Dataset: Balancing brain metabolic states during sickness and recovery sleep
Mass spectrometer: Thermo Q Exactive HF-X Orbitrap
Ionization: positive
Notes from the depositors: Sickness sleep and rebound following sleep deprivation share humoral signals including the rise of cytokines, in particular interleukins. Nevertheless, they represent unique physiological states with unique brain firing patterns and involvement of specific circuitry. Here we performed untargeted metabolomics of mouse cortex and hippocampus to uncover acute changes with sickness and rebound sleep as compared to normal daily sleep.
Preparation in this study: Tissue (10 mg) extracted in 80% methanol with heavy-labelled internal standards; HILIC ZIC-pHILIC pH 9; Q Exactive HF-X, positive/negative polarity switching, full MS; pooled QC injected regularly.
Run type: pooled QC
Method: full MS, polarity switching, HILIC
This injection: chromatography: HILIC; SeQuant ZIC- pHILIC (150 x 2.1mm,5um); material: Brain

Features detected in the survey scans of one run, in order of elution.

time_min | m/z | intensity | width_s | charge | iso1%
13.67 | 87.0440 | 2.5e5 | 66 | - | -
13.69 | 176.9894 | 7.3e5 | 8 | - | -
13.71 | 592.8337 | 3.1e6 | 10 | - | -
13.71 | 433.8963 | 2.3e6 | 10 | - | -
13.71 | 176.9768 | 6.8e5 | 33 | - | -
13.71 | 176.9781 | 4.4e5 | 26 | - | -
13.71 | 122.0762 | 2.8e5 | 11 | - | -
13.71 | 352.9516 | 2.8e5 | 43 | - | -
13.72 | 274.9591 | 1.2e6 | 9 | - | -
13.72 | 768.7974 | 1.1e6 | 11 | - | -
13.72 | 176.9669 | 9.1e5 | 34 | - | -
13.72 | 176.9673 | 6.6e5 | 4 | - | -
13.72 | 130.5895 | 4.7e5 | 10 | - | -
13.72 | 944.7610 | 4.1e5 | 12 | - | -
13.72 | 193.9930 | 3.6e5 | 29 | - | -
13.72 | 609.8601 | 3.5e5 | 10 | - | -
13.72 | 260.1715 | 3.2e5 | 16 | - | -
13.76 | 122.0811 | 2.8e6 | 11 | - | -
13.76 | 276.1955 | 6.3e5 | 388 | - | -
13.78 | 132.1019 | 2.5e6 | 18 | - | -
13.78 | 128.1069 | 1.8e6 | 74 | - | -
13.78 | 417.8649 | 1.2e6 | 10 | - | -
13.78 | 212.0893 | 4.4e5 | 21 | - | -
13.78 | 434.8916 | 3.9e5 | 10 | - | -
13.78 | 193.9927 | 3.7e5 | 33 | - | -
13.78 | 593.8283 | 3.7e5 | 11 | 1 | 42
13.80 | 176.9902 | 8.3e5 | 11 | - | -
13.80 | 212.1196 | 3.8e5 | 15 | - | -
13.80 | 352.9884 | 2.8e5 | 21 | - | -
13.82 | 176.9790 | 3.0e5 | 13 | - | -
13.84 | 513.8627 | 3.5e6 | 10 | - | -
13.84 | 672.7998 | 8.0e5 | 10 | - | -
13.84 | 848.7634 | 7.8e5 | 11 | - | -
13.84 | 176.9673 | 7.4e5 | 6 | - | -
13.86 | 354.9253 | 1.3e6 | 10 | - | -
13.86 | 689.8263 | 8.7e5 | 10 | - | -
13.86 | 193.9936 | 3.2e5 | 19 | - | -
13.87 | 98.9841 | 1.4e6 | 27 | - | -
13.87 | 177.1021 | 5.4e5 | 24 | - | -
13.87 | 496.8360 | 4.5e5 | 9 | - | -
13.89 | 212.0897 | 4.2e5 | 26 | - | -
13.91 | 122.0811 | 2.6e6 | 4 | - | -
13.91 | 160.0757 | 1.5e6 | 33 | 1 | 9
13.91 | 352.9245 | 4.4e5 | 37 | - | -
13.93 | 176.9667 | 7.2e5 | 16 | - | -
13.95 | 176.1161 | 4.9e5 | 12 | - | -
13.95 | 220.1819 | 3.5e5 | 119 | - | -
13.95 | 352.8815 | 3.1e5 | 15 | - | -
13.97 | 130.0499 | 3.8e6 | 45 | - | -
13.97 | 176.9757 | 1.1e6 | 116 | 1 | 8
13.97 | 176.9523 | 8.4e5 | 17 | - | -
13.97 | 212.1010 | 5.6e5 | 118 | - | -
13.97 | 352.9474 | 5.0e5 | 57 | - | -
13.97 | 176.9650 | 4.5e5 | 4 | - | -
13.97 | 194.0030 | 4.2e5 | 61 | - | -
13.97 | 184.1302 | 4.1e5 | 12 | - | -
13.97 | 212.0703 | 4.0e5 | 16 | - | -
13.97 | 193.9762 | 3.3e5 | 17 | - | -
13.99 | 124.0968 | 2.3e6 | 101 | - | -
13.99 | 184.1239 | 1.1e6 | 12 | - | -
13.99 | 158.0924 | 3.1e5 | 12 | - | -
14.02 | 194.0044 | 3.3e5 | 16 | - | -
14.02 | 195.1227 | 3.1e5 | 281 | - | -
14.04 | 176.9670 | 7.6e5 | 18 | - | -
14.06 | 176.9906 | 8.0e5 | 8 | - | -
14.06 | 194.0193 | 3.1e5 | 11 | - | -
14.08 | 352.9880 | 2.9e5 | 13 | - | -
14.10 | 194.0844 | 4.2e6 | 15 | - | -
14.12 | 135.1015 | 3.6e6 | 18 | - | -
14.12 | 176.9669 | 9.8e5 | 13 | - | -
14.12 | 352.9227 | 5.6e5 | 51 | - | -
14.12 | 212.0894 | 5.1e5 | 18 | - | -
14.14 | 176.9522 | 7.8e5 | 12 | - | -
14.14 | 212.0701 | 3.4e5 | 12 | - | -
14.14 | 193.9760 | 3.0e5 | 12 | - | -
14.16 | 132.1018 | 2.3e6 | 11 | - | -
14.17 | 198.9531 | 4.0e6 | 42 | - | -
14.17 | 352.8814 | 3.2e5 | 12 | - | -
14.19 | 352.9226 | 4.7e5 | 25 | - | -
14.21 | 122.0811 | 2.9e6 | 21 | - | -
14.23 | 176.9897 | 8.4e5 | 7 | - | -
14.23 | 212.1197 | 3.7e5 | 9 | - | -
14.27 | 352.9476 | 4.6e5 | 75 | - | -
14.31 | 194.0844 | 4.0e6 | 18 | - | -
14.31 | 212.0698 | 3.4e5 | 17 | - | -
14.32 | 352.8808 | 2.8e5 | 18 | - | -
14.38 | 176.9902 | 7.5e5 | 12 | - | -
14.40 | 176.9531 | 6.3e5 | 4 | - | -
14.40 | 251.0465 | 2.9e5 | 164 | - | -
14.42 | 122.0811 | 2.8e6 | 18 | - | -
14.42 | 132.1018 | 2.4e6 | 15 | - | -
14.44 | 217.9977 | 5.8e6 | 10 | - | -
14.44 | 119.0896 | 4.0e5 | 117 | - | -
14.47 | 130.0498 | 2.2e6 | 3 | - | -
14.47 | 411.9174 | 3.9e5 | 117 | - | -
14.51 | 352.9879 | 3.2e5 | 16 | - | -
14.53 | 136.0618 | 2.5e6 | 31 | - | -
14.53 | 176.9908 | 7.2e5 | 8 | - | -
14.55 | 130.0499 | 2.9e6 | 34 | - | -
14.55 | 177.0544 | 1.8e6 | 205 | 1 | 14
